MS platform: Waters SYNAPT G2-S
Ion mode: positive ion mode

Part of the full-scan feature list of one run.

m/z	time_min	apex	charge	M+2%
279.154	9.19	1.1e3	-	-
173.021	9.19	9.2e2	-	-
335.074	9.19	8.1e2	-	-
273.118	9.19	4.8e2	-	-
833.252	9.20	9.9e2	-	-
284.088	9.20	7.0e2	-	-
106.050	9.20	6.1e2	-	-
175.071	9.20	5.5e2	-	-
162.112	9.20	5.2e2	-	-
811.375	9.20	4.8e2	-	-
186.041	9.20	4.8e2	-	-
243.060	9.20	4.7e2	-	-
221.077	9.22	2.2e3	-	-
130.050	9.22	2.1e3	-	-
203.066	9.22	2.1e3	-	-
192.050	9.22	9.7e2	-	-
835.238	9.24	1.0e3	-	-
761.223	9.24	9.4e2	-	-
262.104	9.24	7.3e2	-	-
206.045	9.26	1.1e3	-	-
459.474	9.26	6.9e2	-	-
136.062	9.27	1.2e3	-	-
638.301	9.27	8.4e2	1	-
328.124	9.27	8.3e2	-	-
265.139	9.27	6.3e2	-	-
381.147	9.27	6.2e2	-	-
230.077	9.27	5.4e2	-	-
298.097	9.29	2.5e3	1	-
347.156	9.29	1.4e3	1	-
810.374	9.29	8.6e2	-	-
231.062	9.29	5.0e2	-	-
364.063	9.31	2.5e3	1	9
255.134	9.31	2.4e3	1	-
114.066	9.31	1.5e3	-	-
198.076	9.31	6.1e2	-	-
332.145	9.32	2.3e3	-	-
408.052	9.32	8.5e2	-	-
426.062	9.32	6.8e2	-	-
533.218	9.32	6.2e2	-	-
293.170	9.32	5.5e2	-	-
358.136	9.34	6.4e2	-	-
421.084	9.34	5.7e2	-	-
267.133	9.36	2.0e3	1	-
247.105	9.36	8.0e2	-	-
263.079	9.36	7.9e2	-	-
436.084	9.36	7.4e2	-	-
238.154	9.36	7.0e2	-	-
245.057	9.36	6.5e2	-	-
204.086	9.36	6.3e2	-	-
511.113	9.36	6.2e2	-	-
295.093	9.36	6.0e2	-	-
773.343	9.36	6.0e2	-	-
443.165	9.36	5.8e2	1	-
110.060	9.36	5.7e2	-	-
248.112	9.36	5.7e2	-	-
527.156	9.36	5.7e2	-	-
220.136	9.36	4.9e2	-	-
287.135	9.38	2.2e3	-	-
426.138	9.38	2.1e3	-	-
269.169	9.38	7.4e2	-	-
251.160	9.38	7.0e2	-	-
408.161	9.38	5.8e2	-	-
556.149	9.38	5.4e2	-	-
144.102	9.38	5.4e2	-	-
399.163	9.38	5.1e2	-	-
347.155	9.39	1.7e3	-	-
275.159	9.39	1.5e3	-	-
319.124	9.39	1.2e3	-	-
112.050	9.39	1.1e3	-	-
362.368	9.39	9.0e2	-	-
290.147	9.39	6.6e2	-	-
325.113	9.39	6.1e2	-	-
301.114	9.39	5.1e2	-	-
471.182	9.39	5.1e2	-	-
262.103	9.41	1.7e3	-	-
486.502	9.41	1.1e3	-	-
256.117	9.41	9.6e2	-	-
248.088	9.41	7.9e2	-	-
362.154	9.41	6.7e2	-	-
341.108	9.41	5.0e2	-	-
303.064	9.44	8.9e2	-	-
687.200	9.44	7.8e2	-	-
257.058	9.44	6.7e2	-	-
405.161	9.44	5.7e2	-	-
449.200	9.44	4.8e2	-	-
759.220	9.46	2.6e3	-	-
200.037	9.46	1.0e3	-	-
321.076	9.46	7.0e2	-	-
287.966	9.46	6.2e2	-	-
541.172	9.46	5.1e2	-	-
237.092	9.46	5.1e2	-	-
685.201	9.47	2.1e3	-	-
264.053	9.47	8.0e2	-	-
835.232	9.47	6.4e2	1	-
638.293	9.47	4.9e2	-	-
182.081	9.49	2.5e3	1	-
138.055	9.49	1.1e3	-	-
213.123	9.49	6.9e2	-	-
361.207	9.49	6.8e2	-	-
396.069	9.49	5.9e2	-	-
